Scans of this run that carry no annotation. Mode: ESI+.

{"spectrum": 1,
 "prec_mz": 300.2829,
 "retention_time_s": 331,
 "mz": [102.0460,127.0615,159.1107,185.0185,195.0296,228.8846,230.1455,232.9312,262.9371,264.2569,282.2776,283.2840,284.2800,293.1102,298.2372],
 "rel_int": [116,97,78,90,101,70,72,79,114,55,999,355,97,84,89]}

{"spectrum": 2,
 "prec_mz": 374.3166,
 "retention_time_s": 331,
 "mz": [146.0781,195.1206,254.2437,255.2322,255.2852,256.2319,256.2657,263.0783,269.2647,270.2713,303.1478,321.1378,329.8891,334.1837,347.6721,356.3171,371.8700,372.2495],
 "rel_int": [72,64,50,999,48,248,49,50,128,54,46,46,60,49,73,46,54,49]}

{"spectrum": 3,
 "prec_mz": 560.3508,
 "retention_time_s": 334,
 "mz": [81.0300,89.0580,93.0806,103.0748,117.0913,133.0836,147.1025,173.1171,175.0997,178.1116,217.1308,251.1826,393.2033,406.1899,407.1864,424.2087,452.7946,526.7908],
 "rel_int": [237,310,293,735,415,999,384,305,270,396,421,289,229,235,347,235,293,260]}

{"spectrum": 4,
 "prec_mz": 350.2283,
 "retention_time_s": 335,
 "mz": [140.0371],
 "rel_int": [999]}

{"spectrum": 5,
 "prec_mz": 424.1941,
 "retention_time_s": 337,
 "mz": [194.9783,268.2567,388.1828,390.1878,406.1921,407.2001,408.1986,424.1990],
 "rel_int": [44,49,377,59,999,191,60,186]}

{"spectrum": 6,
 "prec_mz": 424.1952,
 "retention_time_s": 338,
 "mz": [133.0520,221.0872,276.0706,320.2935,321.2927,388.1825,394.0244,398.4762,406.1917,407.1928],
 "rel_int": [47,45,42,532,52,184,48,44,999,169]}

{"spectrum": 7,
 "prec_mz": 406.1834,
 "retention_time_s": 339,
 "mz": [176.0968,267.1671,268.2603,311.9210,320.1517,331.2286,336.7103,340.9766,358.3640,367.1909,368.1751,372.2113,385.0912,388.1808,389.1998,391.1815,394.3705,404.2808],
 "rel_int": [133,163,332,159,165,143,141,159,154,159,130,226,250,999,150,158,141,132]}

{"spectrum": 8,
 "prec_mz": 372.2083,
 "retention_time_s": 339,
 "mz": [147.0675,162.0182,254.2473,255.2245,259.1772,268.2621,269.2540,274.8866,283.0771,283.2549,292.9047,296.0278,314.6876,326.9193,341.8925,344.1775,351.1488,370.2902],
 "rel_int": [151,999,142,105,127,470,108,120,94,125,131,142,145,144,80,137,113,142]}

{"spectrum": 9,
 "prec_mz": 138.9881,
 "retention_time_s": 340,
 "mz": [84.9576,102.9685,120.9773,138.9918],
 "rel_int": [691,999,718,632]}

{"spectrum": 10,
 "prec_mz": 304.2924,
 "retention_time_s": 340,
 "mz": [91.0563,92.0542,96.9657,109.0512,171.1158,183.0695,193.0519,202.1124,212.2334,212.2679,212.8340,213.2358,246.0734,266.9567,286.9363],
 "rel_int": [808,54,59,156,212,229,219,181,999,288,115,316,199,196,201]}

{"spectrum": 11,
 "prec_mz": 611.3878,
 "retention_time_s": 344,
 "mz": [89.0567,103.0725,117.0907,131.1090,133.0864,147.0988,161.1147,175.1316,177.1141,199.1192,219.1177,219.1596,409.8753,455.4780,488.8206,505.8200,531.2701,609.3106],
 "rel_int": [234,390,999,358,684,592,472,330,645,240,229,264,332,249,354,236,236,270]}

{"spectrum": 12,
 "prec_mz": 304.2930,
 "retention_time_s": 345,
 "mz": [153.0619,179.1328,212.0070,212.2348,213.2373,277.0205,287.1196,289.1419],
 "rel_int": [594,639,451,999,337,445,303,263]}

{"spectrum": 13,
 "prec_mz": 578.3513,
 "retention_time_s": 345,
 "mz": [89.0587,101.0574,107.0729,117.0883,133.0862,167.1401,177.1080,281.1723,377.0492,403.1772,432.8879,434.7103,443.2949,480.2615,489.3085,521.3438,575.8912,576.3820],
 "rel_int": [928,577,432,914,999,393,747,418,538,453,475,407,421,429,475,393,807,517]}

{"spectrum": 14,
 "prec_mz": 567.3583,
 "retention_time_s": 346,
 "mz": [89.0593,117.0894,133.0870,147.0988,161.1190,168.1059,186.1217,191.1241,201.1259,205.1462,231.0576,238.1407,377.6849,398.8533,471.8325,477.3040,503.2574,565.4296],
 "rel_int": [410,999,272,632,509,230,277,227,292,255,232,315,360,250,285,302,232,377]}

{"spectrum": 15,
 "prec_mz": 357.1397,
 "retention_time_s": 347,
 "mz": [97.1028,123.1139,129.0528,131.8624,190.9540,207.0591,208.9580,262.8987,272.8793,301.1645,308.9008,309.8952,323.3568,328.1348,337.2723,338.2332,351.1589,355.1563],
 "rel_int": [739,773,874,151,546,680,941,999,244,537,722,924,680,613,487,512,579,874]}

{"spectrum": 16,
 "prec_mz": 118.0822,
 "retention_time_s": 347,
 "mz": [75.5106,118.0849],
 "rel_int": [25,999]}

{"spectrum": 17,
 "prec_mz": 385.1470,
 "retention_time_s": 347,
 "mz": [241.1509,243.1623,247.0940,261.1745,261.2079,287.1856,296.2931,303.1659,305.1936,321.1658,323.2105,339.1877,341.2330,349.1341,363.1787,367.1471,368.1568,377.8741],
 "rel_int": [81,122,84,129,72,155,203,87,183,84,81,73,87,117,95,999,203,75]}

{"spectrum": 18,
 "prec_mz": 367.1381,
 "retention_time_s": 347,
 "mz": [97.0983,181.0210,202.9422,241.1455,242.1510,259.1524,261.1811,269.1723,278.1387,280.1859,287.1892,305.2050,323.2168,334.0726,349.1371,356.1943,357.8940,365.2992],
 "rel_int": [102,91,152,250,91,284,174,117,129,105,999,381,156,124,168,126,95,113]}

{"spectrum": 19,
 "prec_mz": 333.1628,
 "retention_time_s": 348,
 "mz": [185.0855,247.0809,253.2155,254.2172,300.0636,313.1847,315.1920,324.1404,331.1957,331.2951],
 "rel_int": [88,92,999,274,112,79,82,81,257,53]}

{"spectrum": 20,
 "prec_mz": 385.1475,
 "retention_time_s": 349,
 "mz": [85.1036,241.1473,243.1652,261.1769,269.1820,270.1796,277.1672,279.1820,287.1911,288.1925,296.3004,297.3012,305.2068,339.1602,349.1649,367.1459,368.1499,370.0001],
 "rel_int": [56,144,156,73,327,67,76,73,278,170,85,56,207,57,64,999,136,63]}

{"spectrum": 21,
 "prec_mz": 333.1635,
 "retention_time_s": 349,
 "mz": [177.0217,192.0492,253.2143,254.2212,331.1899,331.3500],
 "rel_int": [59,75,999,178,173,67]}

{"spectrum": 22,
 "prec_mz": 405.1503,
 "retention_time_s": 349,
 "mz": [194.0419,263.0758,285.1737,296.2986,303.1588,347.2015,352.1199,367.1425,367.3069,369.1355,371.1472,381.1367,383.1166,385.1584,387.1547,388.2498,390.1898,403.1895],
 "rel_int": [354,354,516,516,999,341,331,912,327,898,354,336,437,672,502,378,331,474]}

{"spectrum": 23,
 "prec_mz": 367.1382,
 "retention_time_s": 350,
 "mz": [123.1160,239.1279,241.1443,259.1580,261.1733,264.9252,277.1656,279.1876,286.1720,287.1865,288.2017,305.1989,306.2051,310.8332,343.1539,349.1313,351.1751,365.1486],
 "rel_int": [145,216,143,149,564,191,143,346,167,999,347,479,169,159,191,230,193,316]}

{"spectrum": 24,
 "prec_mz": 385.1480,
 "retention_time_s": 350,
 "mz": [99.1214,241.1494,242.1612,243.1606,261.1754,262.1823,269.1772,279.1886,287.1895,291.1582,303.1552,305.1995,306.1974,350.1604,367.1448,368.1508,374.2104,383.2498],
 "rel_int": [87,81,96,72,198,86,124,132,318,73,105,230,92,71,999,161,79,78]}

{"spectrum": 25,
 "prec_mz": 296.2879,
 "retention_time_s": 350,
 "mz": [87.0432,153.0894,192.8754,197.1035,197.1813,235.1397,243.2008,285.0852],
 "rel_int": [696,607,570,414,296,999,363,563]}

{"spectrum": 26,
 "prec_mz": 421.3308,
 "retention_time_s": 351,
 "mz": [126.0478,275.1543,283.2414,296.2900,300.9032,301.1592,311.0612,318.2768,325.2032,351.1199,352.1351,355.1513,363.3267,369.1451,387.1477,405.1595,406.1611,419.1858],
 "rel_int": [212,127,192,222,135,121,135,571,127,190,178,123,307,163,258,999,131,153]}

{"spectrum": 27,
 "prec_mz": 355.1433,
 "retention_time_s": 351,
 "mz": [106.0698,142.9382,169.1391,187.0639,254.1762,265.1501,272.8844,284.1473,296.2961,320.2020,353.1582,353.1961],
 "rel_int": [463,706,699,414,577,642,284,431,300,260,569,999]}

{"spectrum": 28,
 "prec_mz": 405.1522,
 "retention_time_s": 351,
 "mz": [209.1528,225.1548,233.1790,245.9887,247.8172,261.1689,270.2424,337.0235,344.1777,357.1217,367.0030,367.1333,368.8817,381.9210,385.1545,387.1549,387.8939,403.2868],
 "rel_int": [432,426,421,754,450,462,526,520,444,432,532,812,456,725,999,491,532,666]}

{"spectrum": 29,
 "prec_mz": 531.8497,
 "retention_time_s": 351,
 "mz": [103.0763,117.0890,133.0859,161.1115,189.1502,190.1171,240.1514,267.1732,281.9099,292.9294,367.7600,375.2336,442.4880,460.2333,469.4967,478.3013,497.3060,529.3513],
 "rel_int": [357,501,552,339,357,285,433,299,332,386,307,267,379,408,375,278,274,999]}

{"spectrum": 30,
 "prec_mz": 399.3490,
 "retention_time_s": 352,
 "mz": [296.2944,297.2980],
 "rel_int": [999,200]}

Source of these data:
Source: Homo sapiens
MS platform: maXis
Study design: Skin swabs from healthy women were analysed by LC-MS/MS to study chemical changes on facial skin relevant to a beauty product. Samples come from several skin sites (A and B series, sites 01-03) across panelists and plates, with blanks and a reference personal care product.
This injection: material: facial skin swab; method: C18 reverse phase, ESI positive, maXis; extract: ethanol-water 1:1; clinical group: healthy
Title: Shiseido skin samples
